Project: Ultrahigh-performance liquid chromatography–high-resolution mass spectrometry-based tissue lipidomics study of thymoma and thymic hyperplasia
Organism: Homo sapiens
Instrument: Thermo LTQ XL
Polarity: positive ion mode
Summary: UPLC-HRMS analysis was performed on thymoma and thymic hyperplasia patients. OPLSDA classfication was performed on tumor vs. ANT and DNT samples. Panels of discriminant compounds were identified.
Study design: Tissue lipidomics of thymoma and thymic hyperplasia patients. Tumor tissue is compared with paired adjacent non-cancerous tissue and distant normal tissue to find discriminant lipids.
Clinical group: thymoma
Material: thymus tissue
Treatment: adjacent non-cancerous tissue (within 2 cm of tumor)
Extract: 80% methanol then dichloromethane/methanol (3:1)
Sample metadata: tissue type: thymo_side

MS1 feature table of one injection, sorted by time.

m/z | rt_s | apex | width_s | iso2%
423.306 | 902 | 1.3e4 | 24 | -
273.254 | 902 | 1.1e4 | 119 | -
794.685 | 902 | 9.3e3 | 30 | -
429.536 | 902 | 6.3e3 | 9 | -
628.550 | 902 | 5.5e3 | 74 | -
428.390 | 902 | 4.6e3 | 18 | -
265.144 | 902 | 4.4e3 | 17 | -
139.050 | 902 | 4.0e3 | 10 | -
767.658 | 902 | 3.9e3 | 32 | -
828.647 | 902 | 3.7e3 | 14 | -
384.394 | 902 | 3.5e3 | 12 | -
781.674 | 902 | 3.5e3 | 34 | -
450.319 | 902 | 3.4e3 | 13 | -
424.301 | 902 | 3.4e3 | 34 | -
279.094 | 902 | 3.3e3 | 24 | -
284.295 | 903 | 4.1e3 | 71 | -
624.628 | 904 | 8.6e3 | 15 | -
144.065 | 904 | 3.2e3 | 10 | -
818.719 | 905 | 1.6e4 | 13 | -
116.107 | 906 | 6.8e3 | 49 | -
754.656 | 906 | 5.4e3 | 18 | -
318.943 | 906 | 3.4e3 | 11 | -
384.336 | 907 | 2.4e4 | 20 | -
906.775 | 907 | 1.2e4 | 42 | -
200.023 | 907 | 8.8e3 | 12 | -
385.361 | 907 | 8.2e3 | 21 | -
808.702 | 907 | 5.0e3 | 41 | -
430.398 | 907 | 4.5e3 | 16 | -
822.717 | 907 | 4.2e3 | 35 | -
406.338 | 907 | 3.8e3 | 11 | -
879.743 | 907 | 3.8e3 | 7 | -
662.644 | 907 | 3.6e3 | 21 | -
874.653 | 907 | 3.5e3 | 7 | -
174.055 | 907 | 3.1e3 | 14 | -
636.629 | 908 | 4.0e4 | 7 | 9
860.732 | 908 | 6.7e3 | 28 | -
429.372 | 908 | 5.4e3 | 13 | -
819.721 | 908 | 4.9e3 | 12 | -
100.075 | 908 | 4.3e3 | 39 | -
384.321 | 908 | 4.0e3 | 5 | -
387.357 | 908 | 3.7e3 | 12 | -
829.714 | 909 | 2.3e4 | 9 | -
198.148 | 909 | 1.0e4 | 3 | -
856.714 | 909 | 9.9e3 | 17 | -
906.729 | 909 | 5.6e3 | 14 | -
922.771 | 909 | 5.3e3 | 53 | -
142.026 | 909 | 4.5e3 | 24 | -
774.272 | 909 | 3.5e3 | 7 | -
618.539 | 909 | 3.4e3 | 8 | -
832.705 | 909 | 3.2e3 | 10 | -
830.698 | 910 | 7.9e3 | 15 | -
909.713 | 910 | 5.7e3 | 36 | -
197.027 | 910 | 4.2e3 | 44 | -
880.760 | 910 | 3.6e3 | 41 | -
187.047 | 910 | 3.3e3 | 15 | -
642.603 | 911 | 2.6e4 | 30 | -
904.759 | 911 | 1.7e4 | 38 | -
880.713 | 911 | 1.4e4 | 8 | -
238.095 | 911 | 1.1e4 | 55 | -
786.636 | 911 | 8.0e3 | 10 | -
168.123 | 911 | 7.2e3 | 32 | -
804.683 | 911 | 6.1e3 | 13 | -
935.809 | 911 | 5.8e3 | 58 | -
949.788 | 911 | 4.6e3 | 55 | -
648.561 | 911 | 4.4e3 | 47 | -
966.465 | 911 | 3.8e3 | 8 | -
681.686 | 911 | 3.2e3 | 10 | -
429.396 | 912 | 1.4e4 | 19 | -
930.774 | 912 | 1.1e4 | 38 | -
384.373 | 912 | 9.5e3 | 7 | -
596.596 | 912 | 6.4e3 | 65 | -
887.751 | 912 | 6.4e3 | 30 | -
429.433 | 912 | 6.1e3 | 5 | -
668.618 | 912 | 6.1e3 | 5 | -
786.648 | 912 | 5.3e3 | 9 | -
565.565 | 912 | 4.6e3 | 51 | -
903.744 | 912 | 4.2e3 | 12 | -
128.070 | 912 | 4.1e3 | 6 | -
908.792 | 912 | 3.8e3 | 56 | -
882.736 | 912 | 3.8e3 | 20 | -
193.974 | 912 | 3.6e3 | 84 | -
178.159 | 912 | 3.4e3 | 49 | -
932.790 | 913 | 1.6e4 | 43 | -
878.743 | 913 | 7.1e3 | 30 | -
959.809 | 913 | 4.8e3 | 41 | -
384.384 | 913 | 4.2e3 | 20 | -
102.131 | 913 | 3.2e3 | 15 | -
685.616 | 914 | 7.8e3 | 26 | -
663.532 | 914 | 4.9e3 | 14 | -
831.702 | 914 | 4.8e3 | 13 | -
769.674 | 914 | 3.8e3 | 12 | -
668.655 | 914 | 3.5e3 | 16 | -
608.633 | 915 | 1.6e4 | 7 | -
647.557 | 915 | 1.0e4 | 31 | -
385.362 | 915 | 5.7e3 | 22 | -
113.071 | 915 | 3.4e3 | 8 | -
430.420 | 915 | 3.3e3 | 10 | -
909.794 | 915 | 3.2e3 | 20 | -
931.778 | 916 | 7.0e3 | 30 | -
812.652 | 916 | 6.8e3 | 15 | -
